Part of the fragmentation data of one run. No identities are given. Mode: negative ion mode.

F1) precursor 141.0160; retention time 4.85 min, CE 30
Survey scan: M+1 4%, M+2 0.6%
59.0127:999 141.0198:470 112.9869:62 58.9830:42 103.8762:32 89.0182:30 95.0361:29 54.9394:28 56.9973:28 64.0011:26

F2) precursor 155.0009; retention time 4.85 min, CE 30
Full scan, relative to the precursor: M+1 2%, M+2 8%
59.0127:999

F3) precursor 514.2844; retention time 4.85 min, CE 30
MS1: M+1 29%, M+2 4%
514.2844:999 226.9773:5

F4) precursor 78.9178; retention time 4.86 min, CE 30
78.9178:999 78.8725:14 78.9619:8

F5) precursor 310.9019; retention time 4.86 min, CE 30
274.8809:999 292.8915:574

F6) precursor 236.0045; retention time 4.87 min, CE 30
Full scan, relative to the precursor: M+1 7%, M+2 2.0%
61.9873:999 142.9978:80 59.0127:34 217.9096:26

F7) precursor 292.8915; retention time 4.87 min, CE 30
274.8810:999 292.8915:235 232.9246:196

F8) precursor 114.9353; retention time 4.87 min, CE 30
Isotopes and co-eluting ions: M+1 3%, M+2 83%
114.9353:999 59.0128:9 87.0079:7 71.0492:7 97.9305:6

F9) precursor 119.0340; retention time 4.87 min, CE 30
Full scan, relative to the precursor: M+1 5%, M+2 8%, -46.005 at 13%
79.9563:999 59.0128:410 61.9872:302 92.0133:256 116.9963:252

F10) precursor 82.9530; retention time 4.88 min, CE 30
82.9531:999 66.9581:35 55.0178:15

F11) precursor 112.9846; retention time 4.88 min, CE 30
68.9947:999 112.9846:61

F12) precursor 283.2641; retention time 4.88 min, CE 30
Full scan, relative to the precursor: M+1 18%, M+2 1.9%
283.2642:999 283.1108:18 282.9552:7

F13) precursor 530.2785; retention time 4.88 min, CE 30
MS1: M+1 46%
530.2800:999 196.8730:104 413.8224:102 218.9626:101 67.8831:91 390.2068:89 268.9586:88 136.9880:86 166.8387:86 260.0954:85 314.8730:82

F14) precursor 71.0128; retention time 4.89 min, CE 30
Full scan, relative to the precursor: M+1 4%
71.0128:999 53.0022:77 68.9972:20

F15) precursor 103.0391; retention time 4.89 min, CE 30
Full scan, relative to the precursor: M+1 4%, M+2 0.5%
103.0391:999 57.0335:778 85.0285:24 101.0234:23

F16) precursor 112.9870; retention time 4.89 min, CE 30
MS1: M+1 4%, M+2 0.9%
68.9947:999 112.9837:40

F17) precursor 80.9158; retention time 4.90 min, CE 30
80.9159:999 80.8688:13 80.9644:8 80.9613:5

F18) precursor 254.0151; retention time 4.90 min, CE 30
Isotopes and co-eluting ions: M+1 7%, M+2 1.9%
61.9873:999

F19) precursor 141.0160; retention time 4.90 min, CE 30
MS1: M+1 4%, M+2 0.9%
59.0128:999 141.0198:392 112.9872:62 106.8813:24 99.9911:24 56.9136:23

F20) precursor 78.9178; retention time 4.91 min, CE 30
78.9178:999 78.8725:13 78.9619:8

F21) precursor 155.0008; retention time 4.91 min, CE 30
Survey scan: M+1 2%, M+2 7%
59.0127:999

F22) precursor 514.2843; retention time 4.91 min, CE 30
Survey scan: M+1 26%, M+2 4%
514.2844:999

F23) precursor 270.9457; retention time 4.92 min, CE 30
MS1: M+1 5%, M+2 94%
78.9179:999

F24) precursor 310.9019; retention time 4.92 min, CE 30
274.8809:999 292.8914:583 232.9242:22

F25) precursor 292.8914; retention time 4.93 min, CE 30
274.8808:999 292.8914:226 232.9244:197

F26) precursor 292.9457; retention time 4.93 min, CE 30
274.8810:999 232.9245:208

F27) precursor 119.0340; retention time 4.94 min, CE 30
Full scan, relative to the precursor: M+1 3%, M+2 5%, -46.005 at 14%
79.9563:999 59.0128:828 61.9872:383 101.9231:287

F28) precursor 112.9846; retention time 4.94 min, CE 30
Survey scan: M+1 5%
68.9947:999 112.9841:73

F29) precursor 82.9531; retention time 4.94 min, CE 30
82.9531:999 66.9582:37 55.0178:13

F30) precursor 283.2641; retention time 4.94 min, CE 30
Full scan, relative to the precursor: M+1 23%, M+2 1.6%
283.2642:999 283.1106:16 282.9566:8

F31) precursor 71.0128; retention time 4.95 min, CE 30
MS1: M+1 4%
71.0127:999 53.0021:70 68.9971:18

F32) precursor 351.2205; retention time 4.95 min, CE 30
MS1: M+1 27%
255.2328:999 351.2172:559 176.9286:346 273.1949:308 194.9394:235 332.8442:120 269.2486:89 269.2131:82 218.9395:71 154.9466:69 254.9067:56 274.8812:53 244.9556:41 59.0127:31 292.8917:30 288.9457:27 216.9607:27 146.9653:25 178.0508:25 300.0354:23 172.9575:23 61.9872:23

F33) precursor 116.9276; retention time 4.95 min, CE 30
116.9276:999 99.9248:106 71.0491:7 73.0284:7

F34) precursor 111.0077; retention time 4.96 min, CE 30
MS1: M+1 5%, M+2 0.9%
83.0128:999 55.0178:342 111.0078:303

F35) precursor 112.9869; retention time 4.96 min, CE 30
68.9947:999 112.9847:47

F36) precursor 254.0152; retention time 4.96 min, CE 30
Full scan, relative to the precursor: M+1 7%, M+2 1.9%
61.9873:999

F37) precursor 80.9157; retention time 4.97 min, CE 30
80.9158:999 80.8687:14 80.9642:11

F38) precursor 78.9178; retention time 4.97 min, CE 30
78.9178:999

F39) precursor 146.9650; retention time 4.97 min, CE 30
61.9873:999 57.9745:46 121.1155:23

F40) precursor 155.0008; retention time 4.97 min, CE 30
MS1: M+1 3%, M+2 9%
59.0127:999 58.9834:21 136.9358:20

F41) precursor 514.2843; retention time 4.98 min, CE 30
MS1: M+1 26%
514.2844:999 226.9778:5

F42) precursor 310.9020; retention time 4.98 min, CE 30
274.8810:999 292.8915:567 232.9246:22

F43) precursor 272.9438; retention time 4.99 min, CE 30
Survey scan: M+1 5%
80.9158:999

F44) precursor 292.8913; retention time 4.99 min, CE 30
274.8809:999 292.8914:228 232.9244:196

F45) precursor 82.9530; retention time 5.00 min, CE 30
82.9532:999 66.9582:35 55.0178:13

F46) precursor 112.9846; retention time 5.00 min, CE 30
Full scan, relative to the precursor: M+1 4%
68.9947:999 112.9845:48

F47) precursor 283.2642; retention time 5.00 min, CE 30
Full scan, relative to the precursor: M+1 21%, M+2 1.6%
283.2642:999 283.1106:14 282.9522:7

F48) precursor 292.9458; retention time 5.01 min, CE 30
274.8809:999 232.9244:192

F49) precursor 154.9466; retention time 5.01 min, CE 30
59.0128:999 154.9465:280

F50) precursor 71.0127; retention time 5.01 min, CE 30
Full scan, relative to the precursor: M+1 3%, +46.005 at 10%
71.0128:999 53.0021:71 68.9971:17

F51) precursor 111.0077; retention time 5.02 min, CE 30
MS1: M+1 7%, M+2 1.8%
83.0128:999 55.0178:388 111.0078:314 71.0128:20

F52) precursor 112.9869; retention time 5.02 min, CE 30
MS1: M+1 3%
68.9947:999 112.9840:57

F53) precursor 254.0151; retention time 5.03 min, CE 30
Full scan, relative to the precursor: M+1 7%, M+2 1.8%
61.9873:999

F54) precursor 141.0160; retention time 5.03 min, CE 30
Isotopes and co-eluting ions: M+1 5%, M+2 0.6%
59.0127:999 141.0198:374 112.9871:47 100.9447:27

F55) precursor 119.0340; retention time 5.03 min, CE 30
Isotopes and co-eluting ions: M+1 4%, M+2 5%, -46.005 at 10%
79.9563:999 63.9255:101 100.0040:98 75.0614:96

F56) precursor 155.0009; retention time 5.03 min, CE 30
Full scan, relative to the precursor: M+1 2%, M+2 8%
59.0127:999

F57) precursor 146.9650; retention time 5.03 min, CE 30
61.9872:999 57.9745:48 146.9649:32

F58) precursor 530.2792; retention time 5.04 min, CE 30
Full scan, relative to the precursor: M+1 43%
530.2794:999 521.8745:93 300.0367:85 226.8834:78 101.0736:76 121.1061:72 265.7758:65 467.8854:62 204.7988:60 520.8805:60 180.1219:55

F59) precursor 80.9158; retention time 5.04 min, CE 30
80.9158:999 80.8688:16 80.9616:10 80.9646:7

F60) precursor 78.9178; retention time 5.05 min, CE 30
78.9178:999 78.8725:15 78.9646:8 78.9616:6

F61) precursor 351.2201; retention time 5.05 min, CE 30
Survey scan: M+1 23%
255.2328:999 351.2173:665 176.9286:279 194.9393:209 273.1946:161 332.8450:92 218.9394:71 269.2482:70 226.9900:53 269.2123:53 154.9461:47 292.8915:35 129.0183:35 288.9460:29 254.9062:28 244.9550:27 274.8808:26 227.0015:24 134.8699:21 270.9330:21 59.0126:20

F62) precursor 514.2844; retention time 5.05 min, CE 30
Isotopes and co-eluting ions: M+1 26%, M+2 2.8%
514.2845:999

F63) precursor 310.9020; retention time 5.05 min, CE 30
274.8809:999 292.8914:584 232.9243:20

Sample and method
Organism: Mus musculus
Acquired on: Thermo Q Exactive HF-X Orbitrap
Sample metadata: genotype: wild type; method: HILIC negative mode; material: Liver; extract: acetonitrile/methanol/water 4/4/2; treatment: fed (control); chromatography: HILIC; Merck ZIC-HILIC (2.1x100 mm, 3.5 μm)
Data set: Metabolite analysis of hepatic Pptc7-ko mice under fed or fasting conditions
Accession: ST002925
